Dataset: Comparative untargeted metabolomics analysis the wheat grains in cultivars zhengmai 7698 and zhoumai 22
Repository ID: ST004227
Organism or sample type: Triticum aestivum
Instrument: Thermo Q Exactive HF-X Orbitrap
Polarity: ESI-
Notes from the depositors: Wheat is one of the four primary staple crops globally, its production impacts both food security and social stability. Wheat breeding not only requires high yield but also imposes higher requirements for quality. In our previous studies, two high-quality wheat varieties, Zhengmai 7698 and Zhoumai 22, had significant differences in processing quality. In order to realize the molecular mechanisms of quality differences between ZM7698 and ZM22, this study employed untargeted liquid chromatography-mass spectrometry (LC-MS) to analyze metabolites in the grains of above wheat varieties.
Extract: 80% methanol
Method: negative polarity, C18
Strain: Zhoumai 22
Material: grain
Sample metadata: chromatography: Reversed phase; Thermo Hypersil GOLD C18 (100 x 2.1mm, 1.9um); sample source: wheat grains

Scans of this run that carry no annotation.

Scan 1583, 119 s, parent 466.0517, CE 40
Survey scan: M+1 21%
[
214.0023 / 925
214.0430 / 1000
214.0779 / 287
262.2691 / 234
301.0008 / 449
328.0626 / 498
350.0448 / 406
]

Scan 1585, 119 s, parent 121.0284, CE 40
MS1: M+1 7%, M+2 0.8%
[
53.1495 / 55
62.3796 / 55
67.0586 / 69
70.5793 / 64
73.9959 / 53
121.0284 / 1000
]

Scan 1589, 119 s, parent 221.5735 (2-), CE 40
[
59.0131 / 368
62.3775 / 165
71.0130 / 311
72.9925 / 176
81.3080 / 146
92.9948 / 1000
101.0235 / 344
113.0021 / 579
113.0240 / 163
174.9198 / 331
191.0000 / 185
192.9310 / 237
195.4641 / 142
206.0241 / 347
217.9326 / 445
217.9593 / 537
255.2445 / 146
300.9787 / 337
301.0150 / 168
326.2145 / 142
344.7009 / 138
416.0850 / 148
]

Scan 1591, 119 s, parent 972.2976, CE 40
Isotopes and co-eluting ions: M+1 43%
[
301.0027 / 1000
374.2479 / 245
377.9631 / 287
394.3673 / 271
]

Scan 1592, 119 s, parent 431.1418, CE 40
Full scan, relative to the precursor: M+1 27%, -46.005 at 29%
[
61.9663 / 71
81.9270 / 76
89.0234 / 457
109.0780 / 83
158.9355 / 94
214.2382 / 342
214.2641 / 1000
283.9017 / 86
300.9803 / 290
341.1109 / 157
385.1398 / 100
385.8410 / 93
]

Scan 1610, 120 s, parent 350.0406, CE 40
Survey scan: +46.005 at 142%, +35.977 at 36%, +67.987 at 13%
[
58.0026 / 54
73.9356 / 55
128.0341 / 270
150.0173 / 80
160.0084 / 253
167.0438 / 118
181.9894 / 339
199.0177 / 143
300.9919 / 161
304.0522 / 398
316.0557 / 100
332.9724 / 90
350.0452 / 1000
]

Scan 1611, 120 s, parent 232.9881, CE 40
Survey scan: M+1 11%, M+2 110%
[
96.9484 / 52
96.9598 / 110
96.9692 / 65
100.9261 / 68
145.0079 / 879
161.0045 / 81
164.9272 / 72
188.9463 / 101
188.9982 / 558
214.9165 / 125
232.9876 / 1000
]

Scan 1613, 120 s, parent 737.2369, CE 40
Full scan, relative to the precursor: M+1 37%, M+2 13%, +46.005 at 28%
[
81.0420 / 97
193.2037 / 105
215.1051 / 1000
237.9221 / 102
300.9761 / 273
]

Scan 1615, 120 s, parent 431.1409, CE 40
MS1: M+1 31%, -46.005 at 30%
[
65.0869 / 126
89.0234 / 637
300.9965 / 1000
341.1117 / 177
385.1413 / 119
]

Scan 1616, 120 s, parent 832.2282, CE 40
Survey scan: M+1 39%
[
300.9377 / 341
301.0018 / 1000
308.7982 / 234
385.0587 / 302
491.7654 / 334
505.2409 / 284
]

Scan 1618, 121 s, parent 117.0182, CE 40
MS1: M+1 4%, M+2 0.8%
[
63.0749 / 922
63.7600 / 926
79.5197 / 956
88.1472 / 941
96.5291 / 1000
]

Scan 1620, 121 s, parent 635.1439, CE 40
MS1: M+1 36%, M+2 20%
[
164.8907 / 278
300.9723 / 1000
301.0136 / 505
306.9519 / 284
318.2933 / 320
328.0602 / 481
]
